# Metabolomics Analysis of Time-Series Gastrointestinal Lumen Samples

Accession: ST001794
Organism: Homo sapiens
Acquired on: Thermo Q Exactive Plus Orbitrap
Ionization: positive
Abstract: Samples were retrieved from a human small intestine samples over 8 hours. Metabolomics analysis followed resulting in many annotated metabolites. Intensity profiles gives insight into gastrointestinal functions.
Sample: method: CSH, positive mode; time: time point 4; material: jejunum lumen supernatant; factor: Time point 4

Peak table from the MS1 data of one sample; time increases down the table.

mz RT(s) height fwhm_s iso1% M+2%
991.6766 87 8.4e7 3 55 17
124.0829 87 2.4e7 4 - -
124.0858 87 1.7e7 3 - -
496.1404 87 7.0e6 2 27 -
124.3335 87 6.1e6 4 - -
496.5577 87 2.5e6 3 - -
1010.6515 87 1.5e6 3 119 -
1487.0077 87 1.3e6 2 77 -
247.9147 87 8.3e5 3 - -
184.0739 87 2.9e6 3 - -
304.1769 87 2.2e6 3 - -
499.4081 87 1.8e6 4 - -
493.3016 87 1.8e6 4 - -
1258.8171 87 1.7e6 3 45 -
515.8158 87 1.2e6 4 - -
1017.6931 87 6.8e6 3 58 24
1259.3206 87 1.3e6 4 - -
522.3571 88 1.1e8 4 28 6
130.5867 88 1.2e6 3 - -
1003.1682 88 9.3e5 4 - -
1014.1603 88 2.0e6 5 13 -
515.3142 88 1.2e6 6 - -
454.2945 89 6.9e6 4 22 -
544.3398 89 2.4e6 3 30 -
1039.6737 89 1.6e6 3 53 -
534.2981 90 1.0e6 3 - -
586.3121 90 9.6e5 3 24 -
141.0009 91 3.8e6 17 - -
130.1595 93 1.7e6 1 - -
375.3231 94 2.3e6 3 20 -
130.1596 95 1.9e6 7 - -
332.3324 95 1.8e6 3 28 -
1039.6749 95 1.0e6 4 55 24
522.1397 96 1.0e6 3 - -
805.0151 96 9.7e5 3 63 -
522.3574 96 3.4e8 3 29 5
544.3394 96 2.6e7 3 29 6
1065.6908 96 5.4e6 3 69 21
130.5867 96 3.6e6 3 - -
1043.7089 96 3.3e6 2 61 19
130.5899 96 2.6e6 3 - -
612.3267 96 1.4e6 4 24 -
130.8375 96 1.0e6 3 - -
590.4283 96 5.1e6 4 30 7
121.0652 96 1.5e6 2 - -
560.3130 96 1.3e6 4 - -
634.4547 96 1.2e6 4 52 -
400.3444 97 1.3e6 3 36 -
165.0917 98 1.5e6 4 - -
502.3756 98 4.9e7 4 32 6
326.2702 98 3.3e7 4 22 2
354.3016 98 1.8e7 4 23 4
546.4021 98 1.5e7 4 34 7
480.3102 98 3.6e6 4 24 -
548.3731 98 3.1e6 4 31 -
183.1023 98 2.8e6 4 6 -
530.4075 98 2.1e6 4 31 -
498.4171 98 2.0e6 4 35 -
528.4274 98 1.3e6 3 37 -
639.4619 98 1.0e6 2 43 -
370.2965 98 2.6e8 4 24 3
414.3228 98 2.3e8 4 26 4
458.3492 98 1.3e8 3 28 5
398.3279 98 7.3e7 4 27 3
442.3542 98 3.4e7 4 30 5
397.2963 98 2.6e7 3 23 4
331.2255 98 1.3e7 4 22 3
486.3806 98 1.3e7 3 27 6
227.1286 98 1.1e7 4 12 -
375.2518 98 1.0e7 4 21 5
353.2698 98 7.2e6 4 18 2
440.3750 98 4.8e6 4 31 -
484.4015 98 4.5e6 4 29 3
419.2781 98 4.5e6 4 30 -
441.3224 98 3.8e6 4 27 -
121.0652 98 3.5e6 3 10 -
454.3909 98 2.8e6 4 24 -
463.3045 98 2.6e6 3 28 -
426.3592 98 2.0e6 4 26 -
384.3119 98 1.7e6 4 30 -
428.3385 98 9.1e5 3 - -
507.3310 98 9.1e5 3 51 -
271.1551 99 2.9e6 4 14 -
470.3852 99 1.5e6 4 30 -
480.3459 99 8.7e5 4 - -
391.2261 99 8.3e5 2 - -
130.1595 99 2.0e6 4 - -
375.3230 101 2.3e6 3 24 -
482.3623 103 1.2e6 4 30 -
532.3393 103 1.2e6 4 29 -
284.3324 105 1.9e6 3 23 -
548.3733 107 2.2e6 4 30 7
426.3594 108 4.5e6 3 29 4
510.3574 109 8.3e7 3 28 5
532.3395 109 8.7e6 3 31 5
130.1596 109 2.0e6 9 - -
127.5868 109 8.5e5 3 - -
516.3913 112 1.0e6 5 31 -
340.2859 112 9.3e5 6 21 -
368.3172 112 8.5e5 5 22 -
